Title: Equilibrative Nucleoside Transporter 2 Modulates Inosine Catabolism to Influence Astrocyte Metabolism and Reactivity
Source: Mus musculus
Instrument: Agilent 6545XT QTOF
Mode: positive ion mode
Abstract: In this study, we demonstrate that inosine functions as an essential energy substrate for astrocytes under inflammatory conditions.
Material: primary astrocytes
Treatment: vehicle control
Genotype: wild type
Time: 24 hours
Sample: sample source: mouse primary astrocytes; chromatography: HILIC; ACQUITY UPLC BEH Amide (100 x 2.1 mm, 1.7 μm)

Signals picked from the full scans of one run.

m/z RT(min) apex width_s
761.016 3.73 1.2e4 3
925.021 3.73 5.4e3 3
351.001 3.73 3.0e3 4
268.999 3.74 1.1e5 4
104.993 3.74 3.6e4 5
186.995 3.74 2.3e4 5
448.978 3.74 9.9e3 3
530.981 3.74 9.8e3 5
694.987 3.74 6.8e3 5
612.983 3.74 5.7e3 5
776.989 3.74 4.9e3 4
538.968 3.74 3.1e3 3
456.965 3.74 2.7e3 2
702.973 3.74 2.7e3 2
784.975 3.74 2.5e3 3
620.970 3.74 2.4e3 3
800.949 3.74 2.1e3 2
882.952 3.74 1.5e3 2
866.979 3.74 1.5e3 4
948.980 3.74 1.5e3 4
964.954 3.74 1.4e3 2
284.973 3.75 3.5e4 3
202.969 3.75 7.7e3 3
292.960 3.75 5.7e3 3
120.966 3.75 3.6e3 4
546.954 3.75 3.3e3 3
366.975 3.75 2.8e3 6
554.942 3.75 2.8e3 3
718.947 3.75 2.4e3 2
628.957 3.75 2.2e3 3
636.944 3.75 2.2e3 2
726.934 3.75 1.7e3 2
808.936 3.75 1.4e3 2
644.931 3.75 1.4e3 3
128.953 3.76 1.5e4 4
300.946 3.76 9.0e3 3
308.933 3.76 6.8e3 3
464.952 3.76 3.4e3 3
472.939 3.76 2.3e3 3
480.926 3.76 1.8e3 3
562.928 3.76 1.7e3 3
382.948 3.76 1.6e3 3
652.917 3.76 1.5e3 2
734.920 3.76 1.3e3 2
324.907 3.77 4.5e3 3
218.943 3.77 4.4e3 3
316.920 3.77 2.7e3 4
570.915 3.77 2.0e3 3
488.912 3.77 1.4e3 3
136.940 3.78 1.5e4 4
138.938 3.78 1.9e3 4
144.927 3.78 2.2e4 6
78.956 3.78 1.9e3 5
332.894 3.78 1.4e3 4
94.930 3.79 3.4e3 8
348.868 3.79 1.6e3 4
160.901 3.80 2.6e4 9
162.899 3.80 2.4e3 10
266.865 3.83 1.6e3 8
178.873 3.83 2.2e3 21
176.875 3.85 1.1e4 19
322.831 3.85 1.5e3 9
157.170 3.88 4.7e3 9
282.839 3.88 1.5e3 12
404.776 3.89 1.4e3 10
338.805 3.92 1.5e3 13
146.118 3.98 2.7e4 7
87.045 4.00 5.7e3 7
84.045 4.01 5.8e4 5
130.050 4.01 1.7e4 5
102.055 4.02 2.1e3 6
56.050 4.02 1.3e3 6
139.123 4.03 3.8e3 94
86.060 4.03 1.7e3 5
160.134 4.09 1.1e4 7
384.065 4.11 1.3e3 6
258.111 4.12 1.8e6 6
296.067 4.12 2.9e5 6
104.107 4.12 1.6e5 6
280.093 4.12 7.1e4 6
184.073 4.12 3.1e4 5
86.096 4.12 2.0e4 6
125.000 4.12 1.7e4 6
236.993 4.12 1.2e4 6
553.168 4.12 1.0e4 3
221.018 4.12 8.7e3 6
404.130 4.12 6.7e3 5
166.063 4.12 6.1e3 6
284.106 4.12 5.9e3 5
515.212 4.12 3.9e3 3
537.194 4.12 3.8e3 3
361.087 4.12 3.0e3 5
98.984 4.12 2.8e3 6
523.198 4.12 1.5e3 4
199.036 4.12 1.4e3 5
403.134 4.12 1.3e3 6
362.084 4.13 1.9e4 5
400.039 4.13 4.8e3 6
442.086 4.13 2.9e3 6
386.120 4.13 2.5e3 5
